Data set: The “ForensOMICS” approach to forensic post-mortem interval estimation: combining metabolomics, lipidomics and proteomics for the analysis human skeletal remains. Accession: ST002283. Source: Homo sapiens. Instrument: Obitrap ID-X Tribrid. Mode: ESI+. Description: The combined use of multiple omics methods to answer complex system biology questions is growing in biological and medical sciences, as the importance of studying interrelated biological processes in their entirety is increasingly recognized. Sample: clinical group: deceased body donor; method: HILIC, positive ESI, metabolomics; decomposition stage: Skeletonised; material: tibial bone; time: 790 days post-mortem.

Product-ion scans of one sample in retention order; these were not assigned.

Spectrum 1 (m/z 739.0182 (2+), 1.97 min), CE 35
strong (>30%): 133.0854 147.3506 147.3606 173.4619 177.1118
medium (5-30%): 132.9566 132.9815 140.2223 140.9644 142.8971 147.3403 147.3707 221.1373 236.2406 255.6965 273.6814 306.3385 353.2173 410.0956 417.3986 438.7507 473.0151 505.2582 543.2257 566.4479 874.7713

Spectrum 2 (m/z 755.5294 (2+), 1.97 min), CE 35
strong (>30%): 133.0854 177.1116
medium (5-30%): 134.0888 173.4557 173.4652 175.0956 199.1249 221.1378 243.1501 265.1643 283.1739 309.1906 313.3090 353.2162 357.3353 747.0197 747.5168 755.5295 872.5459 916.5686 1004.6174 1048.6433 1136.6959 1140.8126 1180.7283 1184.8463 1229.8691 1316.9164

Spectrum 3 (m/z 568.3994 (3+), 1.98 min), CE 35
strong (>30%): 173.4592 177.1117 199.1245 221.1379
medium (5-30%): 177.6135 178.1147 199.6264 221.6401 229.6516 230.1531 239.1485 243.1506 283.1747 309.1893 313.3095 314.3138 327.2012 353.2162 358.3387 441.2677 621.8933 635.8867 679.4131 723.4396 817.6117 844.0808 844.5849 875.2636

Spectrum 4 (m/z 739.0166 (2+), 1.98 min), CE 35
strong (>30%): 133.0854 177.1119
medium (5-30%): 128.1019 133.5946 160.1145 171.4499 173.4565 173.4632 181.4193 193.3645 195.4501 200.9820 221.1375 229.0377 298.3173 356.8785 482.9768 760.0260 1204.6409 1269.3956 1433.0150

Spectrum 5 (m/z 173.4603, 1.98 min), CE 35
strong (>30%): 173.4577
medium (5-30%): 70.6682 83.6162 91.6674 96.1685 108.3817 139.7522 158.4330 160.6934

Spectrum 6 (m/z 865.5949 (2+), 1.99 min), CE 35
strong (>30%): 173.4610 865.5981
medium (5-30%): 141.4819 173.0795 173.4519 177.1115 183.2995 193.1197 214.0343 221.1371 263.7851 313.3097 340.9538 363.7877 395.1385 585.2498 706.1595 833.7199 1060.4265 1115.3655 1213.1206

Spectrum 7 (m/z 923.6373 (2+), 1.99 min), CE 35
strong (>30%): 173.4598 177.1116 178.4013 192.3665 221.1378 222.9264 254.3714 302.2661 341.3409 351.0235 355.0694 375.8825 387.8782 708.2505 735.6241 915.6241 916.1156 1094.0941 1584.5950
medium (5-30%): 148.5903 151.4166 157.0437 166.6772 169.4975 190.0631 258.1695 300.3263

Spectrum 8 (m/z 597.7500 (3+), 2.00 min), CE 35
strong (>30%): 173.4590 177.1115 199.1251 221.1380
medium (5-30%): 155.0988 175.0960 239.1484 243.1510 265.1641 282.4031 283.1751 285.5156 293.2447 309.1903 313.3097 353.2167 357.3372 375.0809 375.2131 397.2443 502.8558 526.2875 546.6270 634.8969 652.4069 744.2157 1048.6360 1092.6697

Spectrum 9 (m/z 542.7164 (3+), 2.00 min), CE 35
strong (>30%): 173.4584 177.1115
medium (5-30%): 151.6016 158.8685 161.7570 165.3433 183.3832 199.1250 221.1374 246.6190 246.9688 258.4230 297.6318 318.7276 349.4711 566.0366 634.9174 783.0885 1094.2943 1220.2114 1455.0575 1497.3521

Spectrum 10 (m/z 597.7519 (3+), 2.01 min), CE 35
strong (>30%): 173.4558 173.4653 177.1116 199.1247 221.1378
medium (5-30%): 155.0983 175.0956 178.1143 221.6397 222.1395 229.6509 239.1485 243.6522 265.1637 283.1742 285.5145 313.3091 327.2007 353.2169 357.3354 397.2436 441.2676 494.1595 573.4086 591.3539 679.4094 696.4360 822.0728

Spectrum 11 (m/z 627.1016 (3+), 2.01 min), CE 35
strong (>30%): 173.4626 177.1118 221.1378
medium (5-30%): 150.0262 151.6400 158.7022 173.4534 187.4834 190.9079 199.1246 220.2633 224.9596 245.0146 252.5424 256.5456 309.1892 386.1527 576.6091 1038.0920 1158.4316 1821.3730 1875.2832

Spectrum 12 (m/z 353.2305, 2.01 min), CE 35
strong (>30%): 353.2295
weak (<5%): 95.0850 129.9441 136.1566 141.9687 171.8509 171.9345 212.1234 283.2463 326.7194

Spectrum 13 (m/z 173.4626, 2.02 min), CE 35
strong (>30%): 80.9231 173.4623
medium (5-30%): 51.9442 59.6616 61.3993 72.1959 82.7577 85.1728 89.4796 118.2245 151.1171

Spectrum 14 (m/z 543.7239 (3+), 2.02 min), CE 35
strong (>30%): 147.3321 147.3410 147.3502 147.3599 147.3690 147.3787 149.2699 173.4589 177.1114 196.5770 198.0531 199.8029 216.4650 221.1375 224.1196 234.9318 294.6262 297.8151 358.1516 358.3217 424.4791 437.2273 547.6431 552.6287 563.2206 900.9094 928.3528
medium (5-30%): 147.3873

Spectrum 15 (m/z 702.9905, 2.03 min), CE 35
strong (>30%): 89.0600 133.0865 177.1129
medium (5-30%): 87.0441 117.0913 161.1173 190.8999 217.2573 221.1389 283.1755 322.3192 517.4167 524.8135

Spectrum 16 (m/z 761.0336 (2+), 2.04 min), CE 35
strong (>30%): 133.0857 142.7047 147.3296 147.3385 147.3486 147.3579 147.3674 147.3773 147.3859 167.9484 170.9788 173.4617 175.1421 177.1118 262.6426 281.5525 294.6959 365.8872 421.0060 962.5334 1482.9794

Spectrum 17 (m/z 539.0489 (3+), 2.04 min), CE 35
strong (>30%): 134.0887 173.4584 177.1115 221.1378 523.3826
medium (5-30%): 155.0987 175.0958 177.6135 178.1148 199.1245 221.6388 222.1413 229.6511 243.1512 243.6528 265.1644 283.1741 309.1897 313.3081 327.2018 341.1808 353.2162 357.3367 592.3622 690.4899 696.4388 877.6647 1570.2396

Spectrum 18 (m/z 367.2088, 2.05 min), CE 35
strong (>30%): 367.2087
medium (5-30%): 87.9348 129.0647 146.9627 202.0232 265.0889

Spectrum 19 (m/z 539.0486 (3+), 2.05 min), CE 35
strong (>30%): 134.0889 173.4627 177.1116 199.1245 221.1378 341.1801 523.3832
medium (5-30%): 155.0986 173.4537 175.0959 178.1151 199.6260 221.6400 222.1407 227.1998 229.6506 235.1176 265.1635 283.1742 309.1904 310.1930 313.3091 327.2008 397.2413 591.3574 591.8722 592.3633 653.4192

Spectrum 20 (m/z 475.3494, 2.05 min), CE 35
strong (>30%): 475.3497
weak (<5%): 108.9040 123.9807 159.1451 288.2747 331.1036

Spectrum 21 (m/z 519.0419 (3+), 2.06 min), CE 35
strong (>30%): 133.0854 173.4578 177.1114 221.1375
medium (5-30%): 196.4694 199.1247 229.6507 231.9512 243.1512 265.1636 292.1996 292.9192 309.1903 327.2014 375.8339 385.3691 397.2393 506.8474 540.2079 547.3308 591.3552 624.3516 960.5864 1068.6414 1361.3641
weak (<5%): 140.3012

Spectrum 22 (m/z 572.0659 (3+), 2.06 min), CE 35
strong (>30%): 173.4582 177.1117 221.1377 309.1896 563.4152
medium (5-30%): 199.1246 251.6640 265.1634 283.1742 341.3408 353.2158 382.9564 428.2609 562.9144 563.9158 608.3823 635.3812 653.4188 696.4401 723.4369 740.4646 741.4654 741.9270 784.4847 816.5270 890.2510 949.7166 1248.3397

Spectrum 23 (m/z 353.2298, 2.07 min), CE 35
strong (>30%): 353.2293
medium (5-30%): 81.0697 95.0854 182.1388 255.8975 318.2407 330.0553

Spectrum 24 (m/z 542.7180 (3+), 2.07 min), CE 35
strong (>30%): 173.4613
medium (5-30%): 138.7478 139.9279 145.0783 146.7504 155.0987 157.7364 158.2364 160.7949 177.1117 185.8402 189.8746 208.9396 211.9285 217.6564 235.3514 290.5017 294.6750 335.5303 409.0777 434.4820 601.6626 659.7948 764.5372 1170.7189

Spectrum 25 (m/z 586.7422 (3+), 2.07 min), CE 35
strong (>30%): 173.4588 177.1119
medium (5-30%): 146.2401 160.1566 184.6254 190.4689 199.1248 221.1380 263.3990 505.7705 511.1746 547.5046 592.6072

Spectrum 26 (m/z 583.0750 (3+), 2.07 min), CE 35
strong (>30%): 173.4553 173.4642 177.1115 221.1377 385.2068 567.4082
medium (5-30%): 146.0274 155.0981 167.0734 168.8129 178.1153 181.2374 199.1245 227.1989 243.1497 268.6175 309.1914 371.2272 442.7353 577.6188 634.8832 645.6072 1204.4987

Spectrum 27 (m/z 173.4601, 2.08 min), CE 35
strong (>30%): 173.4575
medium (5-30%): 55.9892 72.1745 80.4718 96.4243 96.7820 97.2721 98.8029 124.2497 124.7117 126.0008 131.0852

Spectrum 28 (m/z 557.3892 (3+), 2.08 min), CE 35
strong (>30%): 173.4557 173.4659 177.1114 199.1245 221.1378 740.4568 920.6777
medium (5-30%): 146.3169 173.4790 194.8616 201.7518 204.7866 207.6377 222.0330 234.4204 243.1488 283.1740 293.0468 294.2546 309.1888 400.1053 426.1202 428.7645 696.4341 845.6987 876.6511 900.9302 928.3041

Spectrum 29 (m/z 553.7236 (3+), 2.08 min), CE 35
strong (>30%): 177.1115 221.1377
medium (5-30%): 147.3450 147.3545 147.3636 147.3725 155.6042 173.4574 173.4644 178.1145 199.1242 199.6265 221.6395 238.4681 244.2117 246.1418 262.8764 283.1740 302.8009 322.9231 444.9105 565.1472 630.2887 641.2981 679.4743 704.3746 925.7466 1647.8467

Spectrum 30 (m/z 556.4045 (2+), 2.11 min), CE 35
strong (>30%): 173.4586
medium (5-30%): 133.0853 135.5736 147.7945 150.0280 153.9916 170.1863 177.1117 199.9743 233.2236 235.1447 307.9247 341.3416 364.1389 400.0242 485.8631
